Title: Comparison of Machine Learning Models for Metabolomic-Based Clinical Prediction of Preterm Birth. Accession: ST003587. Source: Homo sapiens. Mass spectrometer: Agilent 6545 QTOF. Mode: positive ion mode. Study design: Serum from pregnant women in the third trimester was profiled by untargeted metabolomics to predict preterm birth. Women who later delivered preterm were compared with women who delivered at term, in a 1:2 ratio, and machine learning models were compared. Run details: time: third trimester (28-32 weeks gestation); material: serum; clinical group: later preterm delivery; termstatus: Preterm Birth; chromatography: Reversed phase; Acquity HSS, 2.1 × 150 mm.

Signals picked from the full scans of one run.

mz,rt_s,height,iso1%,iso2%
221.115,376,7.0e3,10,-
205.131,377,1.1e4,9,-
269.136,378,2.3e4,7,-
144.139,378,1.8e4,7,-
278.190,378,5.1e4,14,1
267.120,379,8.6e3,10,-
376.108,385,9.2e3,17,4
134.096,386,5.4e3,12,-
180.102,387,6.4e4,7,1
389.250,387,1.0e4,15,-
293.135,387,6.3e3,13,-
315.178,387,7.4e4,9,1
191.104,388,5.0e3,-,-
237.146,395,6.8e3,11,-
194.118,395,2.1e5,8,-
148.112,395,1.5e4,9,-
121.088,395,4.5e3,-,-
224.128,397,2.5e4,10,-
233.115,397,1.2e4,9,-
255.156,398,9.5e3,9,-
565.354,398,4.3e3,22,-
283.151,399,2.4e4,9,-
241.177,401,1.1e4,10,-
310.217,402,5.3e5,20,1
265.159,403,2.1e4,13,-
313.161,403,5.8e3,14,-
326.211,404,8.5e3,19,-
263.161,405,6.6e3,13,-
295.151,405,4.9e3,14,-
144.138,408,1.8e4,7,-
269.136,411,5.1e3,11,-
311.182,411,1.3e4,12,-
195.137,415,6.3e3,13,-
235.131,416,1.7e5,8,-
237.146,416,1.1e4,9,-
225.110,416,1.1e4,8,-
247.091,416,4.3e3,10,-
266.173,417,2.0e4,9,-
241.119,418,4.4e3,14,-
213.147,418,7.7e3,8,-
299.109,419,8.2e3,11,-
89.507,422,5.8e3,-,-
447.292,424,1.1e4,15,-
213.147,426,1.3e5,6,1
279.156,426,1.1e4,12,-
315.177,427,3.7e4,10,1
205.120,430,5.7e3,13,-
297.168,431,4.5e5,13,1
257.175,431,1.8e4,10,-
275.185,431,1.6e4,11,-
177.583,431,4.8e3,19,-
201.148,436,1.2e4,10,-
238.133,436,1.0e4,22,-
149.570,436,7.6e3,-,-
303.111,436,5.7e3,12,-
265.177,439,5.2e3,-,-
213.146,441,5.9e3,10,-
207.136,441,9.0e4,7,1
261.110,441,3.4e5,10,1
395.204,442,1.1e5,13,1
61.007,443,6.7e3,-,-
227.126,444,1.6e5,7,1
274.274,444,1.2e4,13,-
149.570,445,2.0e4,2,-
303.111,446,2.9e4,8,1
347.209,446,1.6e5,31,-
238.133,446,1.3e5,19,-
521.263,446,4.5e4,15,2
241.141,446,4.4e4,7,1
201.148,446,1.8e4,9,-
490.222,446,1.8e4,20,3
538.253,446,7.6e3,18,-
219.159,446,6.0e3,11,-
320.101,446,5.2e3,11,-
246.119,447,7.1e3,24,-
251.125,448,5.7e3,12,-
237.146,450,1.9e4,-,-
263.161,451,1.3e4,12,-
283.151,451,2.1e4,9,-
407.203,454,8.9e3,14,-
207.135,454,5.1e3,14,-
192.139,457,7.1e4,8,-
214.121,457,5.9e4,9,1
89.507,457,4.9e3,-,-
505.334,460,1.1e4,19,3
286.143,460,9.3e3,14,-
355.209,462,2.4e4,11,2
285.257,463,5.1e3,18,-
228.196,463,4.3e3,15,-
250.178,463,5.9e4,8,1
279.156,464,6.0e3,14,-
259.093,465,6.2e3,11,-
311.182,465,1.0e4,11,-
208.133,465,5.7e3,10,-
451.229,466,6.4e3,17,-
351.177,466,6.5e3,12,-
255.167,468,1.4e4,7,-
263.161,468,5.7e3,-,-
61.007,469,6.7e3,-,-
349.197,470,4.4e3,16,-
